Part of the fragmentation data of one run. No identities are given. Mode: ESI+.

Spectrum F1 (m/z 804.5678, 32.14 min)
```text
184.0234 / 0.22
605.5726 / 1.00
619.5845 / 0.31
786.6016 / 0.05
```

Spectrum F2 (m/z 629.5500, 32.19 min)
```text
267.2144 / 0.05
271.1956 / 0.09
289.2132 / 0.07
341.2809 / 1.00
342.2629 / 0.48
343.2697 / 0.21
345.2401 / 0.21
573.3856 / 0.06
611.4594 / 0.06
```

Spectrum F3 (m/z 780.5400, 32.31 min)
```text
184.0073 / 1.00
185.0050 / 0.24
186.0212 / 0.07
529.3522 / 0.10
530.3816 / 0.05
547.3799 / 0.45
548.3600 / 0.24
639.5055 / 0.04
```

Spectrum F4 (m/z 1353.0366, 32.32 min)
```text
675.5800 / 0.62
678.5524 / 0.68
692.5962 / 0.08
861.6340 / 1.00
```

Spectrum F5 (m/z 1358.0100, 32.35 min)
```text
678.5447 / 0.61
679.5448 / 1.00
680.5344 / 0.60
692.5649 / 0.08
693.5518 / 0.14
694.5452 / 0.08
862.6654 / 0.06
863.7095 / 0.07
1298.9919 / 0.06
```

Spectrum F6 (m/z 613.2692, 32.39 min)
```text
239.1874 / 0.41
339.9693 / 0.17
557.4521 / 0.06
596.1841 / 1.00
```

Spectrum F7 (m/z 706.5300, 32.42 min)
```text
184.0277 / 1.00
185.0153 / 0.18
186.0191 / 0.08
331.3183 / 0.04
339.9689 / 0.26
349.3291 / 0.15
496.1146 / 0.04
524.1698 / 0.04
538.1552 / 0.06
552.2510 / 0.06
566.2047 / 0.06
580.2176 / 0.06
594.2496 / 0.06
608.2569 / 0.06
622.2740 / 0.05
636.2845 / 0.04
650.4062 / 0.11
```

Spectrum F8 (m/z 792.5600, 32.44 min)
```text
183.9966 / 0.06
605.5710 / 0.13
606.5798 / 0.18
607.5581 / 1.00
608.1823 / 0.04
```

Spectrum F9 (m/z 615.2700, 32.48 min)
```text
239.1989 / 0.32
240.1801 / 0.09
241.1826 / 0.10
339.9726 / 0.04
341.1817 / 0.07
342.0087 / 0.09
558.4031 / 0.05
596.9127 / 0.06
598.2086 / 1.00
```

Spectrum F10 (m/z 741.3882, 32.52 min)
```text
155.0099 / 0.18
184.0729 / 1.00
185.0767 / 0.17
211.0358 / 0.11
```

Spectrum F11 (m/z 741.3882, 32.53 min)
```text
183.9996 / 0.38
185.0063 / 0.09
265.1873 / 0.07
303.2663 / 0.04
304.2884 / 0.05
377.3301 / 0.05
378.3467 / 0.08
403.2876 / 0.05
477.3914 / 0.04
600.6102 / 0.15
604.6921 / 0.06
605.6732 / 0.10
617.4802 / 0.25
643.5818 / 0.06
682.5327 / 0.07
685.5377 / 0.04
706.3542 / 0.08
722.7764 / 0.10
723.7671 / 0.48
724.4003 / 1.00
```

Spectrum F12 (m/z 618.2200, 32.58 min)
```text
240.2305 / 0.12
241.2310 / 0.13
265.2616 / 0.15
273.2935 / 0.08
277.2715 / 0.14
279.2389 / 0.18
280.2210 / 0.21
333.2697 / 0.10
339.3192 / 0.13
341.3199 / 1.00
342.2810 / 0.34
343.3007 / 0.10
477.4187 / 0.15
558.5349 / 0.13
559.6145 / 0.09
561.3270 / 0.25
562.3724 / 0.48
582.5361 / 0.16
599.5725 / 0.62
600.4413 / 0.79
601.3116 / 0.52
609.2696 / 0.10
```

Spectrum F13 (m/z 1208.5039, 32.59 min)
```text
601.3646 / 0.19
675.5488 / 0.25
677.4349 / 0.20
716.4263 / 0.18
731.8031 / 0.18
783.3711 / 0.29
829.5233 / 0.15
893.4613 / 0.34
926.1019 / 0.26
949.7227 / 0.34
1005.6079 / 0.21
1134.6478 / 0.35
1147.4650 / 0.32
1153.7905 / 0.18
1163.7596 / 0.15
1164.4718 / 0.16
1165.3513 / 0.15
1173.0123 / 0.35
1173.8278 / 0.22
1188.6302 / 0.38
1189.9592 / 0.45
1190.8849 / 1.00
```

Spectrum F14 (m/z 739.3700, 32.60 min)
```text
95.0854 / 0.05
155.0099 / 0.23
184.0729 / 1.00
185.0766 / 0.12
211.0359 / 0.10
```

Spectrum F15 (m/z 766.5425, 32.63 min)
```text
184.0178 / 1.00
403.2944 / 0.05
625.5834 / 0.29
748.5891 / 0.11
749.5919 / 0.06
```

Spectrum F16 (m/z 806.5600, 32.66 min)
```text
184.0145 / 1.00
184.9807 / 0.17
605.5926 / 0.06
606.5954 / 0.10
607.5734 / 0.43
621.5932 / 0.21
788.6138 / 0.15
```

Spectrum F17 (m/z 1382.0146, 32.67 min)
```text
678.5094 / 0.82
679.3149 / 0.04
692.5187 / 0.13
704.5300 / 1.00
718.5337 / 0.11
861.6124 / 0.05
887.6293 / 0.05
1323.0836 / 0.06
```

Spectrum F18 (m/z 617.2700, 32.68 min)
```text
239.1618 / 0.14
240.1886 / 0.19
241.2269 / 0.18
341.4102 / 0.15
342.1306 / 0.06
343.0581 / 0.06
344.0292 / 0.05
561.4440 / 0.04
599.5743 / 0.19
600.2610 / 1.00
```

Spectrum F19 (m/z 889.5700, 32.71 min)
```text
283.0136 / 0.13
283.9811 / 0.06
505.3314 / 0.13
607.5820 / 0.08
627.6422 / 0.11
628.5884 / 0.17
629.5574 / 1.00
704.7695 / 0.06
802.5792 / 0.04
845.6964 / 0.07
871.4900 / 0.35
872.4373 / 0.09
881.3055 / 0.06
```

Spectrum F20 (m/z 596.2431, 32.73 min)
```text
227.1505 / 0.09
239.1579 / 1.00
311.2083 / 0.17
312.2387 / 0.06
339.9715 / 0.58
539.3836 / 0.05
540.3815 / 0.13
577.7010 / 0.07
578.5891 / 0.10
579.4510 / 0.16
```

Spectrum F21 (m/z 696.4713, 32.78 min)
```text
262.2168 / 0.06
504.4846 / 0.06
516.4775 / 1.00
518.4594 / 0.12
534.4880 / 0.42
640.3945 / 0.16
678.5289 / 0.04
679.4647 / 0.38
```

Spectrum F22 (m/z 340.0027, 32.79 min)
```text
81.1108 / 0.07
95.0672 / 0.11
97.0473 / 0.08
109.0604 / 0.09
121.0668 / 0.10
135.0385 / 0.15
149.0561 / 0.07
163.1493 / 0.07
218.9033 / 0.07
247.1843 / 0.26
248.1698 / 0.07
255.2039 / 0.06
262.9244 / 0.10
265.2147 / 0.56
266.1844 / 0.13
269.1589 / 0.06
275.9968 / 0.32
283.1202 / 0.11
304.2594 / 0.51
321.2847 / 0.12
322.2726 / 1.00
323.2719 / 0.13
```

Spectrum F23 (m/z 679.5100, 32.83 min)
```text
184.0003 / 1.00
185.0113 / 0.19
567.3139 / 0.11
623.3847 / 0.77
```

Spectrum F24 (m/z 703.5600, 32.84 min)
```text
184.0301 / 1.00
184.9971 / 0.28
186.0211 / 0.07
685.6021 / 0.15
```

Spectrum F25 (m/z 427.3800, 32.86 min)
```text
128.9939 / 0.04
185.0561 / 0.45
203.0526 / 0.16
269.1641 / 0.33
287.1556 / 0.06
297.1445 / 0.25
315.2016 / 1.00
341.1726 / 0.05
```

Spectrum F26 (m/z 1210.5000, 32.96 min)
```text
520.4813 / 0.32
521.6843 / 0.19
536.6719 / 0.16
704.6879 / 0.12
782.5916 / 0.24
812.6764 / 0.17
841.5544 / 0.36
845.8224 / 0.32
915.5117 / 0.39
920.3004 / 0.12
1007.8477 / 0.44
1038.7726 / 0.29
1047.9543 / 0.46
1057.8243 / 0.40
1119.8745 / 0.36
1128.9430 / 0.28
1132.5741 / 0.13
1148.4166 / 0.23
1149.4092 / 0.28
1175.6045 / 0.18
1192.9758 / 1.00
1200.5179 / 0.25
```

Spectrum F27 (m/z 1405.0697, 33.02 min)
```text
701.5525 / 0.62
704.5399 / 0.78
718.6379 / 0.07
887.6146 / 1.00
```

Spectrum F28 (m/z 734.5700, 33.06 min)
```text
184.0268 / 0.75
185.0108 / 0.04
496.3599 / 0.17
716.5771 / 1.00
717.2923 / 0.05
```

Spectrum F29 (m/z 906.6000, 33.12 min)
```text
183.9124 / 0.08
209.0338 / 0.07
286.9747 / 0.07
332.1805 / 0.05
521.3972 / 0.05
603.5671 / 0.05
604.6514 / 0.05
622.4940 / 0.07
623.4302 / 0.05
645.3940 / 0.11
646.5895 / 0.37
707.6468 / 0.06
721.5654 / 0.12
808.5227 / 0.06
819.5331 / 0.05
834.5439 / 0.05
848.7310 / 0.08
862.7689 / 0.07
870.6918 / 0.10
888.6995 / 1.00
889.7281 / 0.19
897.8116 / 0.08
```

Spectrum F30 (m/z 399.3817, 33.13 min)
```text
93.0450 / 0.10
97.0983 / 0.20
111.0772 / 0.28
125.1001 / 0.21
139.0677 / 0.13
153.1002 / 0.11
167.1426 / 0.11
181.1035 / 0.12
193.1002 / 0.07
195.2417 / 0.14
199.0547 / 0.08
209.1628 / 0.11
211.2610 / 0.10
223.2429 / 0.09
255.1143 / 0.10
299.1324 / 0.60
307.2946 / 0.29
309.2751 / 0.08
325.3085 / 0.21
343.0927 / 1.00
353.2820 / 0.10
381.3043 / 0.81
```

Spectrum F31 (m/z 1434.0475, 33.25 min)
```text
704.5493 / 0.90
718.5461 / 0.15
730.5444 / 1.00
744.5609 / 0.13
887.6063 / 0.06
913.6426 / 0.05
1374.9818 / 0.05
```

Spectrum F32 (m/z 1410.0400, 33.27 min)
```text
679.6337 / 0.07
704.5588 / 0.74
705.5554 / 1.00
706.5316 / 0.65
718.5474 / 0.09
719.5713 / 0.10
720.5665 / 0.08
731.4958 / 0.05
887.6257 / 0.04
889.7177 / 0.04
1350.9896 / 0.06
```

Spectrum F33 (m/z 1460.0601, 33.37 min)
```text
704.4928 / 0.09
705.5289 / 0.13
706.4977 / 0.07
730.5161 / 1.00
744.5265 / 0.13
754.5263 / 0.08
755.5325 / 0.15
756.5027 / 0.09
913.5631 / 0.06
```

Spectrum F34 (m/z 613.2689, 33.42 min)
```text
239.1825 / 0.49
339.9674 / 0.19
595.5860 / 0.13
596.2408 / 1.00
```

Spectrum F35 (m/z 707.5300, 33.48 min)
```text
184.0731 / 1.00
185.0768 / 0.33
186.0775 / 0.27
```

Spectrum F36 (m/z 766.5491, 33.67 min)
```text
183.9870 / 1.00
184.9566 / 0.08
364.1983 / 0.05
375.2235 / 0.10
403.2414 / 0.14
625.5167 / 0.74
679.4463 / 0.36
748.4692 / 0.23
749.4969 / 0.11
```

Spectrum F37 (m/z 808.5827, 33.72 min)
```text
183.9898 / 1.00
482.3263 / 0.21
623.5740 / 0.04
649.5052 / 0.08
650.4209 / 0.12
667.5068 / 0.08
790.5576 / 0.87
```

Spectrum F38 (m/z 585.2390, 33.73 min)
```text
211.1068 / 0.24
339.9543 / 0.16
473.2816 / 0.08
511.2339 / 0.07
528.3812 / 0.08
529.3475 / 1.00
549.3002 / 0.06
566.5275 / 0.05
567.6143 / 0.39
568.2413 / 0.79
```

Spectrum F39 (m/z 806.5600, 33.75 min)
```text
183.9923 / 1.00
184.9797 / 0.12
606.6232 / 0.04
607.5664 / 0.17
621.5622 / 0.07
665.5372 / 0.12
788.5912 / 0.10
```

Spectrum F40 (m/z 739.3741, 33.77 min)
```text
184.0053 / 0.29
184.9889 / 0.05
365.3032 / 0.05
598.5024 / 0.06
603.5366 / 0.05
722.3163 / 1.00
```

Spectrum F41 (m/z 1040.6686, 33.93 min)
```text
518.6204 / 0.05
536.5773 / 0.18
554.5455 / 0.05
860.6897 / 0.11
878.7156 / 0.06
1022.6741 / 1.00
```

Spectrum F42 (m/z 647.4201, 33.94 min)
```text
479.2336 / 0.19
535.2957 / 0.97
591.3583 / 1.00
647.4213 / 0.51
```

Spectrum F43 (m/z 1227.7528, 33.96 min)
```text
366.1959 / 0.10
520.5584 / 0.21
521.5032 / 0.08
662.5735 / 0.11
752.5853 / 0.06
753.7028 / 0.08
844.6899 / 0.31
862.7383 / 0.21
899.6606 / 0.11
900.7324 / 0.36
903.7144 / 0.11
1006.7708 / 0.50
1008.5987 / 0.08
1024.7590 / 0.30
1042.6088 / 0.08
1065.7476 / 0.23
1098.6797 / 0.17
1153.8823 / 0.07
1154.8120 / 0.22
1164.9167 / 0.11
1209.7485 / 1.00
1210.5529 / 0.17
```

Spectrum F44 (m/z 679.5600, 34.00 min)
```text
184.0529 / 0.81
185.0351 / 0.21
186.0502 / 0.06
595.4080 / 0.05
605.3928 / 0.08
607.4246 / 0.07
623.4116 / 0.36
661.4858 / 1.00
```

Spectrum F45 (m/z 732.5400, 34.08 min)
```text
184.0510 / 1.00
185.0614 / 0.30
186.0528 / 0.11
```

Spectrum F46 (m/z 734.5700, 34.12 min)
```text
184.0038 / 1.00
184.9588 / 0.09
186.0297 / 0.05
480.3702 / 0.19
496.3394 / 0.05
593.4825 / 0.05
716.5594 / 0.10
```

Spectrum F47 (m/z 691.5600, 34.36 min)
```text
184.0413 / 1.00
185.0161 / 0.33
186.0183 / 0.15
550.4860 / 0.04
673.5764 / 0.19
```

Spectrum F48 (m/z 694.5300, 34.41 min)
```text
184.0302 / 1.00
185.0198 / 0.32
186.0081 / 0.16
336.2121 / 0.10
337.2796 / 0.05
359.2209 / 0.05
638.4131 / 0.04
676.5187 / 0.07
```

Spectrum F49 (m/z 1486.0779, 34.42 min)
```text
730.5541 / 0.90
744.5439 / 0.12
756.5769 / 1.00
770.5613 / 0.12
913.6619 / 0.05
939.6681 / 0.05
1427.0956 / 0.07
```

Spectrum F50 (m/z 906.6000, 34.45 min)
```text
184.1062 / 0.14
484.5378 / 0.13
577.4409 / 0.10
598.4006 / 0.09
624.7059 / 0.09
628.6119 / 0.09
631.5248 / 0.12
633.4004 / 0.08
646.6318 / 0.76
721.5367 / 0.19
729.3444 / 0.10
765.6898 / 0.23
832.8542 / 0.10
846.5089 / 0.09
847.6965 / 0.17
850.4590 / 0.18
858.3270 / 0.13
870.5628 / 0.26
871.7733 / 0.09
883.0960 / 0.09
888.6628 / 1.00
889.7175 / 0.18
```

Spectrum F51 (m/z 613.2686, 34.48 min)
```text
239.1890 / 0.42
339.9670 / 0.15
557.3575 / 0.06
596.1704 / 1.00
```

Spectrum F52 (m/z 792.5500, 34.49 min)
```text
184.0233 / 0.93
605.5860 / 0.13
606.6318 / 0.17
607.5709 / 1.00
774.7087 / 0.08
```

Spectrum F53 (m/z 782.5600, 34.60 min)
```text
184.0218 / 1.00
185.0126 / 0.19
185.9940 / 0.06
641.5298 / 0.11
```

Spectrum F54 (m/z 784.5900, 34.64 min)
```text
184.0015 / 1.00
184.8977 / 0.05
464.3720 / 0.04
482.3641 / 0.07
599.5340 / 0.05
643.5425 / 0.22
723.5212 / 0.06
725.4943 / 0.06
766.6144 / 0.24
```

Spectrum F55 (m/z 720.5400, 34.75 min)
```text
184.0135 / 1.00
184.9944 / 0.22
186.0098 / 0.08
359.2289 / 0.04
362.2183 / 0.14
702.6215 / 0.06
```

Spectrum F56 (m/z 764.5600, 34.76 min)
```text
184.0103 / 1.00
184.9928 / 0.05
579.5529 / 0.22
622.5486 / 0.05
623.5324 / 0.65
746.5833 / 0.10
```

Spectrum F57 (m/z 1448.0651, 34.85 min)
```text
692.5386 / 0.77
706.6558 / 0.07
718.5790 / 0.65
730.5699 / 0.65
732.6761 / 0.07
744.6305 / 0.11
756.5793 / 1.00
770.6458 / 0.12
875.6829 / 0.04
901.7073 / 0.04
1389.1718 / 0.09
```

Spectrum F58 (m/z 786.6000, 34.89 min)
```text
184.0100 / 1.00
185.0036 / 0.13
482.4111 / 0.09
522.3657 / 0.06
601.5361 / 0.25
645.5472 / 0.10
727.5560 / 0.05
768.5995 / 0.24
```

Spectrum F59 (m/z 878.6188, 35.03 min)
```text
536.5291 / 0.30
554.5070 / 0.05
577.5743 / 0.05
579.6306 / 0.07
605.5823 / 0.04
698.6527 / 0.05
819.4857 / 0.19
860.6241 / 1.00
861.2458 / 0.06
```

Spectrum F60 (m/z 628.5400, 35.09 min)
```text
203.1287 / 0.04
253.2021 / 0.04
254.2238 / 0.08
269.1856 / 0.06
340.0761 / 0.04
341.2789 / 1.00
342.2796 / 0.62
610.6541 / 0.05
611.2917 / 0.24
```

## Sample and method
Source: Homo sapiens
Acquired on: LTQ Orbitrap Velos
Preparation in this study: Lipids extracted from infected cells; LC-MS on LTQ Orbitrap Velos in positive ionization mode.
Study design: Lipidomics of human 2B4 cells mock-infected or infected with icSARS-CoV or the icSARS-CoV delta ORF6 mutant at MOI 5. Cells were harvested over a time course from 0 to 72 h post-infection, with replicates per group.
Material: cells
Method: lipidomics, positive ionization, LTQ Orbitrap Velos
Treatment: icSARS-CoV infection
Strain: 2B4
Dose: MOI 5
Time: 60 h post-infection
Dataset: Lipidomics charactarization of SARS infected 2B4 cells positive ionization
